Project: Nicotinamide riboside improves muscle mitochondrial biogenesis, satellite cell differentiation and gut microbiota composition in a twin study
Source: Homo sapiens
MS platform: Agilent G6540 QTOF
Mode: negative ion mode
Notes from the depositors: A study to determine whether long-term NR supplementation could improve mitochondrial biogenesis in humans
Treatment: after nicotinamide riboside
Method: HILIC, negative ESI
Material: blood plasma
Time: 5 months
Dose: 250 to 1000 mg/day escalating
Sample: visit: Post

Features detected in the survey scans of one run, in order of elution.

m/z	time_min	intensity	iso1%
612.999	2.51	7.7e2	-
304.991	2.51	7.6e2	-
314.991	2.52	1.2e3	-
391.000	2.52	1.1e3	-
490.992	2.52	1.1e3	-
649.003	2.52	9.6e2	-
722.999	2.52	9.3e2	-
713.003	2.52	9.3e2	-
412.990	2.52	9.1e2	-
684.999	2.52	8.8e2	-
336.992	2.52	8.8e2	-
624.997	2.52	8.7e2	-
360.993	2.52	8.4e2	-
435.002	2.52	8.1e2	-
705.003	2.52	8.1e2	-
406.996	2.53	1.0e3	-
608.998	2.53	9.1e2	-
797.005	2.53	8.2e2	-
410.990	2.53	8.1e2	-
307.001	2.53	7.9e2	-
687.003	2.53	7.8e2	-
572.999	2.54	1.2e3	-
344.982	2.54	1.2e3	-
490.997	2.54	1.1e3	-
400.993	2.54	1.1e3	-
634.998	2.54	1.0e3	-
552.996	2.54	9.4e2	-
298.996	2.54	9.4e2	-
604.999	2.54	9.1e2	-
595.006	2.54	8.8e2	-
392.990	2.54	8.6e2	-
659.000	2.54	8.6e2	-
669.004	2.54	8.2e2	-
651.003	2.54	8.2e2	-
747.005	2.54	8.1e2	-
711.001	2.54	7.8e2	-
839.006	2.54	7.7e2	-
438.995	2.55	1.2e3	-
576.999	2.55	9.6e2	-
468.996	2.55	9.0e2	-
450.996	2.55	8.8e2	-
256.989	2.55	8.1e2	-
488.997	2.56	1.1e3	-
508.994	2.56	1.0e3	-
370.996	2.56	9.3e2	-
404.992	2.56	8.9e2	-
648.997	2.56	8.7e2	-
530.999	2.57	1.1e3	-
418.991	2.57	1.0e3	-
296.997	2.57	9.6e2	-
551.000	2.57	9.1e2	-
529.001	2.57	9.0e2	-
630.998	2.57	8.8e2	-
681.000	2.57	8.5e2	-
601.004	2.57	8.4e2	-
655.002	2.57	8.4e2	-
677.005	2.57	8.3e2	-
719.002	2.57	8.2e2	-
621.004	2.57	7.7e2	-
638.998	2.58	8.2e2	-
398.995	2.58	7.9e2	-
558.990	2.58	7.8e2	-
697.002	2.59	1.1e3	-
672.996	2.59	8.0e2	-
240.988	2.59	8.0e2	-
549.006	2.60	1.0e3	-
585.000	2.60	1.0e3	-
699.003	2.60	9.7e2	-
512.992	2.60	8.2e2	-
759.013	2.60	8.2e2	-
771.004	2.60	8.0e2	-
555.002	2.61	9.6e2	-
587.006	2.61	8.1e2	-
595.000	2.61	7.6e2	-
540.994	2.62	9.8e2	-
394.993	2.62	9.1e2	-
506.994	2.62	8.9e2	-
382.997	2.62	8.9e2	-
362.991	2.62	8.4e2	-
510.990	2.62	7.9e2	-
538.985	2.64	8.3e2	-
302.988	2.64	7.8e2	-
374.989	2.65	1.1e3	-
414.999	2.65	8.9e2	-
553.001	2.65	8.3e2	-
342.029	2.65	8.2e2	-
663.001	2.65	7.7e2	-
432.999	2.66	1.1e3	-
443.001	2.66	1.0e3	-
452.993	2.66	9.9e2	-
497.002	2.66	8.6e2	-
348.997	2.66	8.5e2	-
558.998	2.66	8.5e2	-
392.993	2.66	8.5e2	-
787.005	2.66	8.4e2	-
332.995	2.66	8.3e2	-
250.993	2.66	7.9e2	-
641.008	2.66	7.8e2	-
500.988	2.66	7.7e2	-
416.995	2.67	9.6e2	-
312.990	2.67	9.1e2	-
316.990	2.67	9.0e2	-
788.997	2.67	7.9e2	-
440.992	2.68	1.1e3	-
372.997	2.68	1.0e3	-
422.997	2.68	9.6e2	-
632.996	2.68	8.6e2	-
526.997	2.68	8.1e2	-
376.993	2.68	8.0e2	-
623.000	2.69	9.5e2	-
362.996	2.69	8.9e2	-
388.991	2.69	8.3e2	-
646.999	2.70	1.1e3	-
532.994	2.70	9.7e2	-
560.996	2.70	8.7e2	-
538.999	2.70	8.7e2	-
545.000	2.70	8.6e2	-
434.996	2.70	8.3e2	-
1033.992	2.70	7.6e2	-
729.008	2.71	9.8e2	-
236.980	2.71	8.8e2	-
701.000	2.71	7.7e2	-
456.993	2.72	1.1e3	-
580.995	2.72	9.7e2	-
328.987	2.72	9.3e2	-
574.990	2.72	9.2e2	-
462.992	2.72	8.9e2	-
565.000	2.72	8.8e2	-
793.003	2.72	7.7e2	-
356.995	2.73	1.2e3	-
464.997	2.73	9.6e2	-
520.998	2.73	9.0e2	-
318.983	2.73	9.0e2	-
248.961	2.74	1.0e3	-
526.991	2.74	9.6e2	-
563.000	2.74	9.0e2	-
332.997	2.74	8.9e2	-
490.992	2.74	8.6e2	-
623.007	2.74	8.3e2	-
717.003	2.74	8.1e2	-
811.001	2.74	7.8e2	-
422.998	2.75	1.1e3	-
382.994	2.75	1.1e3	-
324.990	2.75	1.0e3	-
578.997	2.75	8.9e2	-
649.001	2.75	8.3e2	-
675.000	2.75	8.3e2	-
552.995	2.76	1.0e3	-
480.996	2.76	9.4e2	-
688.997	2.76	9.1e2	-
399.000	2.76	8.4e2	-
619.003	2.76	7.7e2	-
306.996	2.77	9.7e2	-
586.998	2.77	9.4e2	-
558.994	2.77	9.4e2	-
291.003	2.77	9.0e2	-
564.993	2.77	8.8e2	-
404.994	2.77	7.7e2	-
721.013	2.77	7.6e2	-
566.999	2.78	9.7e2	-
709.002	2.78	9.3e2	-
582.998	2.79	1.0e3	-
424.988	2.79	8.8e2	-
420.997	2.79	8.7e2	-
625.006	2.79	8.4e2	-
494.989	2.79	7.8e2	-
656.993	2.79	7.7e2	-
594.994	2.79	7.6e2	-
676.996	2.80	9.2e2	-
616.996	2.80	9.0e2	-
556.999	2.80	8.3e2	-
514.991	2.80	8.1e2	-
833.006	2.80	7.9e2	-
715.001	2.80	7.9e2	-
703.003	2.80	7.7e2	-
342.988	2.81	9.2e2	-
466.993	2.81	8.9e2	-
502.999	2.81	8.2e2	-
492.991	2.81	7.9e2	-
582.990	2.82	1.0e3	-
666.992	2.82	8.0e2	-
396.988	2.83	8.2e2	-
388.998	2.84	8.7e2	-
402.994	2.84	8.5e2	-
592.990	2.84	8.4e2	-
400.994	2.84	7.9e2	-
626.999	2.85	9.2e2	-
417.001	2.85	8.6e2	-
430.996	2.86	1.0e3	-
572.997	2.86	9.4e2	-
665.000	2.86	8.6e2	-
276.995	2.86	8.4e2	-
579.004	2.87	1.1e3	-
515.000	2.87	1.0e3	-
614.992	2.87	9.8e2	-
460.994	2.87	9.4e2	-
725.000	2.87	8.2e2	-
434.992	2.87	8.2e2	-
406.992	2.87	8.1e2	-
410.992	2.87	8.0e2	-
244.993	2.87	7.9e2	-
360.993	2.88	1.1e3	-
448.995	2.88	9.8e2	-
476.993	2.88	9.4e2	-
486.997	2.88	8.3e2	-
574.998	2.88	8.0e2	-
549.001	2.89	9.5e2	-
334.990	2.89	8.4e2	-
276.993	2.90	1.1e3	-
354.994	2.90	8.9e2	-
467.001	2.90	8.7e2	-
428.996	2.90	8.1e2	-
438.994	2.90	8.0e2	-
622.993	2.90	7.7e2	-
522.997	2.91	1.1e3	-
554.996	2.91	9.8e2	-
597.000	2.91	9.6e2	-
540.996	2.91	9.3e2	-
705.002	2.91	9.0e2	-
602.998	2.92	9.6e2	-
694.998	2.92	8.4e2	-
316.998	2.93	8.0e2	-
528.995	2.93	7.8e2	-
507.000	2.93	7.6e2	-
296.992	2.94	8.8e2	-
402.999	2.94	8.7e2	-
737.001	2.94	8.6e2	-
320.999	2.94	7.8e2	-
383.001	2.95	1.1e3	-
416.995	2.95	8.5e2	-
624.997	2.95	7.6e2	-
484.998	2.96	9.8e2	-
280.985	2.96	9.6e2	-
731.004	2.96	9.0e2	-
348.992	2.96	8.8e2	-
628.998	2.96	8.5e2	-
414.995	2.96	8.4e2	-
398.995	2.96	8.2e2	-
250.994	2.96	8.1e2	-
781.004	2.96	7.8e2	-
379.000	2.96	7.7e2	-
594.997	2.97	8.8e2	-
497.003	2.97	8.8e2	-
745.003	2.97	8.6e2	-
565.002	2.97	8.4e2	-
284.997	2.97	8.3e2	-
661.002	2.97	7.9e2	-
697.015	2.97	7.6e2	-
362.991	2.98	1.1e3	-
596.994	2.98	1.0e3	-
455.000	2.98	9.4e2	-
506.991	2.98	9.0e2	-
737.010	2.98	8.4e2	-
524.999	2.98	8.3e2	-
244.988	2.99	1.2e3	-
306.996	2.99	1.1e3	-
746.998	2.99	8.3e2	-
302.993	2.99	8.0e2	-
368.990	3.00	1.0e3	-
344.985	3.00	9.7e2	-
296.998	3.00	9.6e2	-
418.992	3.00	9.5e2	-
505.003	3.00	9.4e2	-
584.997	3.00	8.8e2	-
510.999	3.00	7.9e2	-
390.997	3.01	1.2e3	-
613.003	3.01	9.4e2	-
350.990	3.02	1.1e3	-
256.984	3.02	1.0e3	-
615.000	3.02	9.9e2	-
601.002	3.02	9.2e2	-
300.994	3.03	1.1e3	-
307.001	3.03	9.8e2	-
480.994	3.03	9.6e2	-
729.006	3.03	8.2e2	-
472.998	3.04	1.1e3	-
452.995	3.04	9.7e2	-
569.000	3.04	9.5e2	-
508.987	3.04	8.5e2	-
561.001	3.04	7.9e2	-
550.997	3.05	1.1e3	-
496.996	3.05	9.5e2	-
468.995	3.05	9.4e2	-
386.992	3.05	8.8e2	-
382.995	3.05	8.3e2	-
733.007	3.05	8.0e2	-
831.010	3.05	7.8e2	-
564.991	3.05	7.7e2	-
570.998	3.06	9.4e2	-
336.992	3.06	9.3e2	-
344.989	3.06	9.1e2	-
435.000	3.06	8.6e2	-
536.999	3.06	8.4e2	-
542.998	3.06	8.0e2	-
448.996	3.06	7.7e2	-
482.996	3.07	9.3e2	-
354.992	3.07	9.1e2	-
291.002	3.07	9.0e2	-
324.990	3.07	8.7e2	-
683.004	3.07	8.2e2	-
793.005	3.07	8.0e2	-
316.988	3.07	8.0e2	-
372.990	3.07	7.9e2	-
469.000	3.07	7.7e2	-
318.983	3.08	1.1e3	-
458.991	3.08	1.1e3	-
555.004	3.08	1.1e3	-
346.994	3.08	9.2e2	-
466.995	3.08	9.1e2	-
250.996	3.08	8.8e2	-
352.990	3.08	8.5e2	-
384.993	3.08	8.5e2	-
566.992	3.08	8.5e2	-
262.994	3.08	7.8e2	-
694.999	3.08	7.7e2	-
635.000	3.09	1.1e3	-
308.995	3.09	1.1e3	-
372.998	3.09	9.1e2	-
623.001	3.09	8.8e2	-
502.996	3.09	8.7e2	-
413.000	3.09	8.4e2	-
492.997	3.09	8.2e2	-
460.991	3.09	8.0e2	-
618.998	3.09	7.8e2	-
617.001	3.10	9.3e2	-
474.995	3.10	8.9e2	-
394.990	3.10	8.7e2	-
546.999	3.10	8.3e2	-
891.003	3.10	8.3e2	-
286.991	3.10	7.9e2	-
501.001	3.10	7.6e2	-
218.989	3.11	1.1e3	-
523.001	3.11	1.0e3	-
350.995	3.11	1.0e3	-
441.001	3.11	9.9e2	-
370.996	3.11	9.2e2	-
341.006	3.11	9.0e2	-
332.999	3.11	8.2e2	-
529.008	3.11	8.1e2	-
679.002	3.11	7.8e2	-
603.001	3.11	7.7e2	-
256.989	3.11	7.7e2	-
276.993	3.12	1.1e3	-
540.995	3.12	1.0e3	-
318.988	3.12	1.0e3	-
488.990	3.12	9.0e2	-
680.998	3.12	8.6e2	-
648.997	3.12	8.5e2	-
688.999	3.12	7.6e2	-
430.998	3.13	9.7e2	-
300.992	3.13	8.7e2	-
578.993	3.13	8.2e2	-
470.999	3.14	9.4e2	-
396.991	3.14	9.2e2	-
392.990	3.14	8.5e2	-
410.994	3.14	8.1e2	-
358.999	3.14	8.0e2	-
550.764	3.18	1.0e3	-
1220.456	3.18	9.1e2	-
1222.453	3.19	1.2e3	44
634.726	3.19	1.2e3	-
1306.419	3.19	1.1e3	51
382.843	3.19	9.9e2	-
1390.378	3.19	8.7e2	56
718.687	3.20	1.2e3	-
1136.495	3.20	9.9e2	75
466.805	3.21	1.1e3	-
144.992	3.26	8.4e2	-
350.990	3.27	9.3e2	-
388.999	3.27	8.1e2	-
572.998	3.27	8.0e2	-
612.994	3.27	7.8e2	-
801.000	3.27	7.6e2	-
1008.074	3.28	1.2e3	-
706.352	3.28	9.0e2	-
430.997	3.28	9.0e2	-
1000.084	3.28	8.7e2	-
560.993	3.28	8.0e2	-
628.427	3.28	7.7e2	-
334.997	3.29	1.0e3	-
482.559	3.34	1.0e3	-
256.767	3.35	7.8e2	-
484.556	3.35	7.7e2	-
112.896	3.36	9.6e2	-
284.998	3.36	9.0e2	-
957.975	3.36	7.9e2	54
302.992	3.37	1.2e3	-
522.998	3.37	1.1e3	-
636.998	3.37	1.1e3	-
420.993	3.37	1.0e3	-
666.996	3.37	9.7e2	-
626.999	3.37	9.4e2	-
484.990	3.37	9.0e2	-
704.355	3.37	8.7e2	-
643.001	3.37	8.0e2	-
542.997	3.37	7.7e2	-
508.996	3.38	1.2e3	-
391.001	3.38	1.1e3	-
572.998	3.38	1.1e3	-
404.992	3.38	1.1e3	-
